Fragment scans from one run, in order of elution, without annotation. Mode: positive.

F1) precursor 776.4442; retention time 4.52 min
[337.2505,920]
[462.2632,10000]
[463.2662,2637]
[464.2620,806]
[480.2736,6440]
[481.2783,1780]
[498.2840,6201]
[499.2870,1958]
[516.2939,3254]
[517.2977,1122]

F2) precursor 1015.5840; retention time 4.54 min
[337.2503,1555]
[462.2645,10000]
[463.2699,3220]
[464.2587,1059]
[480.2741,7207]
[481.2786,2482]
[498.2849,6074]
[499.3004,1027]
[516.2945,3086]
[517.2968,643]

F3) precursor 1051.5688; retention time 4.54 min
[462.2632,3716]
[480.2776,5557]
[498.2845,7183]
[516.2938,9312]
[517.3000,2686]
[533.3214,7573]
[538.2737,3364]
[1031.5834,10000]
[1032.5983,6138]
[1033.5886,4307]

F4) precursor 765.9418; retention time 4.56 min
[337.2476,969]
[462.2611,10000]
[463.2680,2018]
[464.2688,1724]
[480.2743,6001]
[481.2712,1638]
[498.2831,6426]
[499.2946,1439]
[516.2937,2427]
[517.2993,1130]

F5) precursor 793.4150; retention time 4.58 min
[337.2461,1586]
[338.2433,1725]
[462.2606,10000]
[463.2599,3923]
[480.2764,7598]
[481.2805,1810]
[498.2890,5981]
[516.2943,3911]
[538.2756,2893]
[539.2767,1580]

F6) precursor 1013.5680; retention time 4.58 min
[337.2435,942]
[462.2649,10000]
[463.2647,3191]
[480.2729,7617]
[481.2788,3562]
[482.2761,822]
[498.2823,7085]
[499.2859,1493]
[516.2915,3354]
[517.2979,781]

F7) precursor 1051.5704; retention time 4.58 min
[462.2704,3733]
[480.2738,3374]
[498.2855,5859]
[516.3018,8984]
[517.3036,2666]
[533.3255,4192]
[538.2784,3293]
[1031.5973,10000]
[1032.5878,7095]
[1033.5968,3521]

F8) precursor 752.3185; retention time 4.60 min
[120.0795,10000]
[202.0848,9082]
[219.1097,9888]
[261.1169,5557]
[263.1000,5107]
[320.1225,7285]
[359.1685,4834]
[376.1442,6382]
[433.1652,5049]
[462.2632,3762]

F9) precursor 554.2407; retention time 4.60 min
[86.0931,579]
[171.1014,391]
[184.0649,531]
[378.2198,409]
[500.2128,428]
[518.2170,464]
[536.2363,2135]
[537.2346,531]
[538.2173,372]
[554.2409,10000]

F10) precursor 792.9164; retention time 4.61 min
[337.2515,1903]
[462.2628,10000]
[463.2629,3818]
[480.2765,6128]
[481.2744,1191]
[482.2780,1104]
[498.2847,5151]
[499.2920,1287]
[516.2910,2478]
[538.2750,3562]

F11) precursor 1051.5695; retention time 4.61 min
[462.2642,4607]
[480.2710,4656]
[481.2778,2079]
[498.2839,5239]
[516.2950,9331]
[533.3237,6011]
[538.2778,3594]
[1031.5840,10000]
[1032.5917,6577]
[1033.6110,3438]

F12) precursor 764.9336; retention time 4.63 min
[215.1348,1198]
[337.2485,1782]
[462.2642,10000]
[463.2672,3140]
[480.2742,5464]
[481.2823,2411]
[498.2917,5161]
[499.2853,1979]
[516.2941,3176]
[538.2780,1311]

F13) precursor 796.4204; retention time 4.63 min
[462.2073,1210]
[462.2657,10000]
[463.2649,3301]
[464.2758,1687]
[480.2756,4766]
[481.2826,2683]
[498.2875,4116]
[499.2852,1515]
[516.3017,3499]
[538.2784,4321]

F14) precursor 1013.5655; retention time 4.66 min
[337.2411,1077]
[462.2615,10000]
[463.2720,5596]
[480.2727,8838]
[481.2700,2654]
[498.2825,6689]
[499.2855,1991]
[516.2943,2732]
[538.2731,1460]
[539.3038,952]

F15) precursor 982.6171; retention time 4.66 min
[229.1544,851]
[337.2494,1273]
[462.2604,10000]
[463.2682,3203]
[480.2715,5020]
[481.2723,1472]
[498.2840,2637]
[499.2865,985]
[516.2935,2866]
[517.2937,1458]

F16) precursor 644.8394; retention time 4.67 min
[197.1298,4473]
[201.1208,5620]
[243.1295,10000]
[254.1442,4844]
[258.1053,4094]
[261.1440,4221]
[272.1535,5166]
[286.1704,4263]
[385.2356,6514]
[516.2789,4609]

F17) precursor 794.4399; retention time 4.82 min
[86.0970,1610]
[249.1225,3042]
[256.1987,1610]
[263.1366,10000]
[264.1439,1610]
[419.2274,6133]
[420.2328,1541]
[504.3184,3650]
[514.3047,1851]
[532.3062,2433]

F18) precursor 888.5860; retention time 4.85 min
[120.0808,726]
[229.1506,852]
[401.1676,911]
[502.2969,3748]
[503.3069,1001]
[520.2448,975]
[520.3099,10000]
[521.3138,4353]
[522.3176,1416]
[556.3283,1477]

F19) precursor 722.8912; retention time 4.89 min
[187.0724,10000]
[254.1491,2368]
[272.1589,3677]
[282.1442,1710]
[300.1563,8813]
[375.2324,1897]
[397.2023,1614]
[573.3226,3359]
[573.8120,2036]
[722.8909,1946]

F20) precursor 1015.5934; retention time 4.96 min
[464.2896,10000]
[465.2835,3196]
[482.2916,7847]
[498.2915,4021]
[500.3066,8936]
[516.2891,3496]
[517.3338,3308]
[999.6064,3301]
[1000.6338,2908]
[1015.5981,2966]

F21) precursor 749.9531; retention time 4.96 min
[464.2849,10000]
[465.2870,2827]
[466.2864,768]
[482.2958,3318]
[483.3002,1144]
[484.3031,315]
[500.3058,885]

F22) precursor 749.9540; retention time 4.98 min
[464.2819,10000]
[465.2861,3149]
[466.2856,1637]
[467.2907,387]
[482.2928,2810]
[483.2943,681]
[500.3049,732]
[501.3056,325]

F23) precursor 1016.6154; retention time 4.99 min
[462.2693,2268]
[464.2840,10000]
[465.2857,3271]
[466.2823,1118]
[480.2802,1700]
[482.2953,4495]
[483.2975,1257]
[498.2898,1531]
[500.3069,2362]
[522.2890,1887]

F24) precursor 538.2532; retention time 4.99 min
[148.0083,563]
[161.1290,510]
[186.1156,520]
[227.1828,478]
[502.2362,1221]
[503.2242,653]
[520.2336,2343]
[521.2485,483]
[536.2332,706]
[538.2479,10000]

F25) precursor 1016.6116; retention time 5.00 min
[462.2701,1538]
[464.2812,10000]
[465.2852,2544]
[480.2796,2014]
[482.2912,5811]
[483.2983,911]
[498.2896,1536]
[500.3009,1985]
[516.3050,887]
[522.2860,2073]

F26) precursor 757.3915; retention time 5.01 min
[133.0556,1575]
[204.1014,2505]
[462.2704,2448]
[464.2821,10000]
[465.2914,4385]
[475.1769,2230]
[480.2814,2141]
[482.2947,4526]
[500.3030,1842]
[522.2827,2365]

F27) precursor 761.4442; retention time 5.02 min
[299.1391,4917]
[300.1390,941]
[462.2690,1451]
[464.2815,10000]
[465.2858,3005]
[475.1675,7217]
[476.1746,1469]
[482.2970,2091]
[522.2848,4250]
[523.2847,1833]

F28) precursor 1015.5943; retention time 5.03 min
[464.2829,10000]
[465.2845,4399]
[480.2790,3333]
[482.2925,7119]
[483.3057,1904]
[498.2905,4578]
[500.3040,7827]
[501.3096,1841]
[516.3041,5840]
[999.6125,3894]

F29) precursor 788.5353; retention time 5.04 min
[129.1005,904]
[159.0923,623]
[171.0771,635]
[201.1185,629]
[229.1579,629]
[300.1257,678]
[464.2812,10000]
[465.2780,2401]
[466.2925,733]
[482.2963,1240]

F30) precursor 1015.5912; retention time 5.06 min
[462.2827,3745]
[464.2200,2382]
[464.2969,10000]
[465.3038,3108]
[480.2897,3018]
[482.2320,1385]
[482.3063,3677]
[498.2461,1318]
[498.2913,3401]
[500.3198,2269]

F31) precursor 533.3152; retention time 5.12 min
[129.1008,1793]
[145.1001,1774]
[159.1178,2145]
[173.1336,2206]
[255.2103,2529]
[337.2522,2124]
[381.3114,6982]
[399.3222,10000]
[400.3285,4453]
[462.2624,4192]

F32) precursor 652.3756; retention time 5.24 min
[129.1021,1527]
[130.0681,1153]
[159.0894,1087]
[165.0912,1190]
[166.0914,994]
[187.1471,1359]
[200.1458,994]
[263.1396,10000]
[264.1427,1687]
[302.1262,984]

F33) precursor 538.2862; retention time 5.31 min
[136.0725,1445]
[175.1167,1001]
[201.1221,10000]
[217.0797,1305]
[229.1153,1215]
[380.1389,1428]
[413.2659,962]
[441.3362,1013]
[520.2720,1311]
[538.2856,883]

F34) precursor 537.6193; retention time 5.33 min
[129.1012,1049]
[136.0764,1711]
[148.0050,1608]
[175.1180,928]
[183.1148,1218]
[184.0717,984]
[201.1198,10000]
[202.1229,1093]
[380.1429,948]
[502.2547,1109]

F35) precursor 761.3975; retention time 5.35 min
[287.1390,440]
[299.1391,6509]
[300.1439,1547]
[475.1701,10000]
[476.1761,2676]
[477.1795,612]

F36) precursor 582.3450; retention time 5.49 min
[110.0701,1578]
[129.1015,1910]
[130.0467,1479]
[138.0227,1677]
[162.0206,10000]
[163.0245,1820]
[180.0310,1292]
[187.1496,2216]
[201.1603,1381]
[367.2945,1892]

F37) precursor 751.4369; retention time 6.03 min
[86.0977,900]
[120.0808,1202]
[129.1021,1897]
[136.0731,1033]
[159.0922,1700]
[187.1445,1015]
[201.1202,926]
[437.1399,1051]
[437.1912,10000]
[438.2011,1736]

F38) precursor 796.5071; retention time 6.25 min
[104.1065,4763]
[105.1105,336]
[215.1443,375]
[457.2312,5376]
[458.2307,651]
[516.3051,10000]
[517.3064,2590]
[518.3151,432]

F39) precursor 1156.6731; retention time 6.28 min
[337.2727,10000]
[338.2774,2283]
[339.2801,370]
[478.2910,9570]
[479.2961,2394]
[480.3008,473]

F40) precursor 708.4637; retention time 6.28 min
[110.0743,743]
[131.0870,800]
[185.1233,767]
[215.1013,767]
[245.2258,1379]
[263.2390,1877]
[383.2398,1224]
[476.3255,808]
[589.4118,1346]
[708.4623,10000]

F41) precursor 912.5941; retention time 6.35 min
[146.9786,792]
[184.0727,1042]
[260.1088,371]
[478.2893,436]
[483.2480,1918]
[484.2467,448]
[542.3213,10000]
[543.3200,4028]
[544.3269,828]

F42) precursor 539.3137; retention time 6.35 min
[86.0952,381]
[104.1069,457]
[146.9814,6211]
[184.0716,821]
[240.0980,975]
[337.2718,4268]
[338.2775,540]
[359.2530,1191]
[483.2473,10000]
[484.2555,786]

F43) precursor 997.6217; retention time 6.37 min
[184.0719,7964]
[185.0764,395]
[478.2886,447]
[520.3368,10000]
[521.3400,2817]
[522.3439,546]

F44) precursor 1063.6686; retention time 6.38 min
[184.0724,10000]
[185.0770,835]
[478.2985,363]
[520.3375,6006]
[521.3386,2009]
[542.3154,1022]
[544.3375,6934]
[545.3429,1908]
[566.3177,620]
[1063.6710,2015]

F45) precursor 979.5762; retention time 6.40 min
[184.0701,1508]
[337.2745,4446]
[361.2693,2568]
[362.2725,1054]
[460.2767,1008]
[478.2891,7129]
[479.2975,1138]
[484.2783,1715]
[502.2932,10000]
[503.2954,2369]

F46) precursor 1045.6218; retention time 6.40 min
[184.0730,10000]
[185.0769,1191]
[502.3086,863]
[520.3367,2324]
[524.2753,1272]
[542.3117,1490]
[544.3392,8408]
[545.3409,2388]
[567.3243,984]
[568.3480,1404]

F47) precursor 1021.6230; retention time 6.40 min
[184.0729,10000]
[337.2746,1995]
[338.2781,1208]
[502.2953,1309]
[520.3420,7842]
[521.3492,2369]
[522.2812,1317]
[524.2717,2534]
[526.2756,1190]
[544.3352,4329]

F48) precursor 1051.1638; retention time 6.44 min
[184.0680,514]
[520.3395,10000]
[521.3408,4241]
[522.3500,1340]
[542.3163,4026]
[543.3176,1375]
[544.3394,3979]
[545.3400,2617]
[1039.6738,2590]
[1040.6702,2000]

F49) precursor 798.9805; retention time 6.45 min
[104.1069,10000]
[105.1104,737]
[184.0722,1146]
[483.2518,1333]
[502.3302,743]
[520.3406,5039]
[542.3218,5933]
[543.3241,1252]
[544.3439,1045]
[566.3184,2438]

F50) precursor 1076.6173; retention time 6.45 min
[104.1058,2498]
[184.0711,905]
[520.3397,10000]
[521.3441,2170]
[542.3212,2180]
[543.3245,878]
[544.3362,1793]
[545.3494,660]
[566.3212,1234]
[568.3362,726]

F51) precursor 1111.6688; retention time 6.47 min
[104.1053,3032]
[184.0720,1307]
[520.3414,1405]
[542.3234,2261]
[544.3389,10000]
[545.3405,3506]
[566.3162,1414]
[568.3420,7466]
[569.3404,2825]
[1111.6606,2068]

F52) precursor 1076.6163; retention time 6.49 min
[184.0723,1797]
[313.2651,1117]
[454.2878,594]
[520.3375,10000]
[521.3406,2637]
[522.3594,616]
[542.3177,1097]
[544.3265,589]
[566.3210,1333]
[568.3412,1683]

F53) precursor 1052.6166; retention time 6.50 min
[104.1040,1007]
[184.0723,1768]
[313.2699,1790]
[480.2712,935]
[498.2822,3088]
[520.3402,2688]
[542.3191,6572]
[543.3267,1583]
[544.3359,10000]
[545.3365,3098]

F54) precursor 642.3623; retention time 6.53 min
[122.0587,1276]
[140.0703,1334]
[151.0748,9033]
[152.0705,2734]
[175.0752,2302]
[188.0902,4495]
[220.0375,2200]
[339.2896,10000]
[340.2898,1364]
[558.3234,1539]

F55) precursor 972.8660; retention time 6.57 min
[184.0695,632]
[454.2870,1511]
[488.2565,575]
[496.3368,3013]
[497.3376,1747]
[518.3182,10000]
[519.3220,2869]
[520.3351,6074]
[521.3440,1465]
[559.2903,380]

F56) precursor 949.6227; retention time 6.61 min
[104.1055,1049]
[184.0741,10000]
[313.2737,1049]
[480.2913,844]
[496.2800,887]
[496.3376,5923]
[497.3389,2252]
[498.3504,1092]
[518.3256,627]
[520.3469,1024]

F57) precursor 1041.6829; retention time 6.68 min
[104.1070,1327]
[184.0715,1002]
[496.3377,10000]
[497.3424,2971]
[498.3424,498]
[546.3535,8286]
[547.3578,2937]
[548.3582,449]
[1041.6855,4036]

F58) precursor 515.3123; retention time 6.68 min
[104.1065,4861]
[146.9813,592]
[313.2715,663]
[459.2468,10000]
[460.2492,457]
[478.3260,667]
[479.3320,350]
[515.3084,390]

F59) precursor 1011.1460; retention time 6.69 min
[104.1069,1495]
[496.3376,10000]
[497.3398,2122]
[498.3389,437]
[518.3206,7402]
[519.3249,1332]
[520.3296,367]
[1011.1534,965]

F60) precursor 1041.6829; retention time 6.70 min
[104.1084,1652]
[184.0720,1621]
[496.3394,10000]
[497.3429,2654]
[518.3227,1361]
[522.3510,609]
[544.3402,874]
[546.3524,8350]
[547.3535,1611]
[1041.6819,2659]

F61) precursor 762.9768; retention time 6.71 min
[104.1068,10000]
[105.1075,1307]
[184.0729,6426]
[185.0778,850]
[459.2425,1063]
[496.3356,3733]
[497.3390,701]
[518.3211,5991]
[519.3206,1370]
[760.5674,677]

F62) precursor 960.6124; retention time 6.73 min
[216.0623,312]
[339.2874,4045]
[340.2897,923]
[419.2555,480]
[462.2958,2090]
[463.3011,427]
[480.3065,10000]
[481.3084,2715]
[482.3115,394]

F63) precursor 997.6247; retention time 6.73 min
[184.0719,10000]
[339.2852,1115]
[480.3068,1819]
[496.3372,2098]
[497.3431,2201]
[498.3459,1212]
[518.3209,4749]
[519.3205,1379]
[522.3517,9268]
[523.3593,1270]

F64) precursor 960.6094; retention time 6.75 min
[339.2871,3657]
[340.2914,738]
[419.2526,383]
[462.2958,1659]
[463.2964,551]
[480.3065,10000]
[481.3091,2529]
[482.3129,474]

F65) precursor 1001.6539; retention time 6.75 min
[104.1054,321]
[184.0730,7720]
[185.0763,405]
[480.3083,602]
[518.3184,995]
[519.3210,402]
[520.3348,609]
[522.3533,10000]
[523.3561,2388]
[524.3532,401]

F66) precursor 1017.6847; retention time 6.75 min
[104.1057,807]
[184.0712,10000]
[438.2988,1216]
[480.3055,798]
[496.3368,6733]
[497.3409,1569]
[518.3113,782]
[522.3566,4048]
[523.3602,1240]
[1017.6785,3049]

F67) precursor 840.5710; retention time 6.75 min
[146.9804,859]
[339.2862,415]
[485.2620,3113]
[486.2657,851]
[542.3257,307]
[544.3358,10000]
[545.3383,3157]
[546.3403,630]

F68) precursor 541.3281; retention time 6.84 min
[104.1071,5513]
[146.9816,619]
[184.0715,481]
[339.2878,605]
[485.2632,10000]
[486.2659,772]
[504.3462,488]
[541.3273,378]

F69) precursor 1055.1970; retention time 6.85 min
[522.3532,10000]
[523.3555,3113]
[524.3580,652]
[544.2901,318]
[544.3326,1946]
[545.3448,540]
[546.3381,477]
[1043.7115,1586]
[1044.7196,671]
[1045.6921,564]

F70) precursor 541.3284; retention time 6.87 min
[86.0971,352]
[104.1070,6108]
[146.9801,654]
[184.0721,511]
[339.2863,343]
[485.2614,10000]
[486.2706,427]
[504.3440,338]

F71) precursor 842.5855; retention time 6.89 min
[104.1068,2754]
[485.2607,2954]
[486.2654,924]
[542.3181,310]
[544.3365,10000]
[545.3367,2590]
[546.3450,606]

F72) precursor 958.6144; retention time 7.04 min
[104.1091,779]
[184.0689,1071]
[337.2718,583]
[339.2931,1113]
[508.3732,601]
[510.3536,10000]
[511.2878,654]
[511.3542,4575]
[532.3375,696]
[548.3636,547]

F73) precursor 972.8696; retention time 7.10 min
[175.1170,1182]
[246.1596,1085]
[247.1594,1103]
[341.3062,1170]
[431.2363,1786]
[488.2585,5107]
[508.3085,1768]
[526.3100,10000]
[527.3123,2925]
[559.3013,2377]

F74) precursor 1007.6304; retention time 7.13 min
[341.3044,10000]
[342.3156,1405]
[421.2723,691]
[478.2860,703]
[482.3274,6372]
[483.3184,1011]
[496.3258,588]
[508.3067,645]
[526.3071,674]
[548.2891,565]

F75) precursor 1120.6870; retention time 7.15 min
[106.0495,322]
[341.2705,365]
[341.3050,3330]
[342.3112,423]
[354.2960,726]
[421.2686,1921]
[508.3025,2025]
[509.2923,640]
[526.3126,10000]
[527.3192,1444]

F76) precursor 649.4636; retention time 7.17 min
[141.0903,562]
[162.0218,502]
[308.2910,701]
[320.2280,648]
[321.2315,555]
[335.2124,621]
[337.2261,654]
[521.3082,529]
[538.3798,502]
[649.4630,10000]

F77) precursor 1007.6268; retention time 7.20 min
[216.0607,351]
[341.3041,3992]
[342.3068,608]
[464.3084,1678]
[465.3152,462]
[482.3234,10000]
[483.3289,2634]
[504.3147,684]
[522.3553,594]
[526.3076,1276]

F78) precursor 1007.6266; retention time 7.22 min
[184.0748,1847]
[341.3026,2603]
[342.3024,781]
[464.3115,763]
[482.3212,10000]
[483.3256,2377]
[484.3259,491]
[524.3674,2452]
[525.3707,686]
[526.2878,980]

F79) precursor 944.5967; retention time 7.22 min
[184.0725,472]
[310.3148,586]
[341.3046,6377]
[342.3063,1953]
[421.2728,613]
[464.3101,2549]
[465.3126,378]
[482.3204,10000]
[483.3281,2625]
[484.3364,680]

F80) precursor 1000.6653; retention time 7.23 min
[184.0742,4070]
[341.3008,2993]
[342.3091,928]
[464.3134,2090]
[482.3237,10000]
[483.3249,1743]
[504.3077,928]
[520.3413,1305]
[522.3548,1111]
[524.3685,2136]

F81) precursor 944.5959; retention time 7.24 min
[184.0733,1980]
[216.0596,1082]
[341.3050,7832]
[342.3081,1958]
[421.2690,1472]
[464.3158,3352]
[482.2640,903]
[482.3224,10000]
[483.3245,4082]
[524.3713,1478]

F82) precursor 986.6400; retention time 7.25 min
[184.0728,10000]
[185.0746,848]
[341.3016,657]
[504.3064,317]
[524.3694,7529]
[525.3720,1731]
[526.3132,308]
[526.3785,531]

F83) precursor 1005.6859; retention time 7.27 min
[184.0738,6846]
[185.0796,635]
[482.3268,1031]
[483.3183,1005]
[487.2819,1292]
[507.3579,641]
[524.3718,7817]
[525.3716,1921]
[546.3512,10000]
[547.3532,1597]

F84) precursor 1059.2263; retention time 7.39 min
[506.3447,558]
[524.3682,10000]
[525.3752,3843]
[526.3802,599]
[546.3575,3386]
[547.3358,655]
[547.3561,858]
[1047.7395,6411]
[1048.7197,3401]
[1049.7430,1061]

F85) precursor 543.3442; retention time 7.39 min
[86.0970,339]
[104.1068,6265]
[146.9810,1016]
[341.3015,768]
[487.2765,10000]
[488.2795,900]
[506.3580,406]

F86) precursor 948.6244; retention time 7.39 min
[104.1082,961]
[184.0722,1309]
[524.3696,10000]
[525.3735,2637]
[526.3817,500]
[546.3446,328]

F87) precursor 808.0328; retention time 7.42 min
[104.1082,2563]
[184.0728,10000]
[185.0791,1023]
[347.2469,782]
[407.1759,705]
[524.3706,989]
[546.3546,3389]
[547.3544,2305]
[548.3586,1969]
[630.2867,645]

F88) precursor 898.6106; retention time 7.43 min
[104.1069,3499]
[487.2760,1853]
[488.2766,451]
[546.2675,440]
[546.3489,10000]
[547.3494,2847]
[548.3622,479]

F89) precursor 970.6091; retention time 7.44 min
[104.1067,2593]
[184.0671,732]
[257.1245,732]
[487.2777,2051]
[488.2625,1199]
[524.3630,737]
[546.3493,10000]
[547.3560,4338]
[559.2932,1154]
[672.3780,908]

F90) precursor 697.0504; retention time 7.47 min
[136.0768,1183]
[143.0798,1600]
[242.1485,2289]
[343.2247,1241]
[346.2731,10000]
[347.2680,1600]
[356.2232,1009]
[375.2549,2192]
[488.2560,2328]
[559.2956,2134]

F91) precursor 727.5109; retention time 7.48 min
[104.1078,544]
[136.0798,779]
[184.0746,1417]
[375.2119,502]
[375.2466,10000]
[376.2179,508]
[376.2500,2888]
[377.2539,957]
[399.2527,744]
[667.3718,561]

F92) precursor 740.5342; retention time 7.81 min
[245.2265,3726]
[263.2380,10000]
[337.2739,2708]
[384.2448,1929]
[409.1960,2893]
[411.2008,4602]
[412.2057,2424]
[413.2008,2230]
[599.5020,3735]
[740.5334,3328]

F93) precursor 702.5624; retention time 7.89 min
[184.0701,429]
[348.2851,10000]
[349.2909,1909]
[377.2664,4844]
[378.2652,962]

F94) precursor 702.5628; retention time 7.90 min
[184.0740,1044]
[348.2870,10000]
[349.2912,1711]
[377.2656,3606]
[378.2732,728]

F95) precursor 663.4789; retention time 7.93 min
[184.0688,477]
[258.0981,511]
[295.2245,494]
[309.2458,568]
[335.2571,1989]
[337.2339,767]
[343.1060,421]
[349.2437,1409]
[490.2948,568]
[663.4805,10000]

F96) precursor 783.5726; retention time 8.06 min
[184.0729,2966]
[403.2809,10000]
[404.2843,2527]
[405.2868,417]

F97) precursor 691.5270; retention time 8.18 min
[122.0268,668]
[184.0731,10000]
[313.2714,698]
[353.2609,842]
[354.2682,630]
[362.2561,675]
[363.2874,3870]
[364.2923,895]
[379.2738,941]
[691.5245,8208]

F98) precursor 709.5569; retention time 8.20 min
[353.2648,10000]
[354.2683,1881]
[377.2661,729]
[379.2803,7920]
[380.2834,1702]

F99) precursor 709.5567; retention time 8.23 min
[351.2486,518]
[353.2650,10000]
[354.2678,1921]
[379.2801,7251]
[380.2818,1450]

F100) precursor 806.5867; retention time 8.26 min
[184.0730,4011]
[416.3112,555]
[450.2952,10000]
[451.2993,2467]
[452.3037,509]

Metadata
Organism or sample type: Mus musculus
Acquired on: maXis
Sample: background: antibiotic treated (ampicillin, vancomycin, neomycin, metronidazole); method: C18 reverse phase, ESI positive, maXis Impact HD; extract: methanol-water (7:3); health: healthy; treatment: gavage of phenylalanocholic, leucocholic and tyrosocholic acid mix; material: jejunum
Dataset: Antibiotic Mice All Tissue
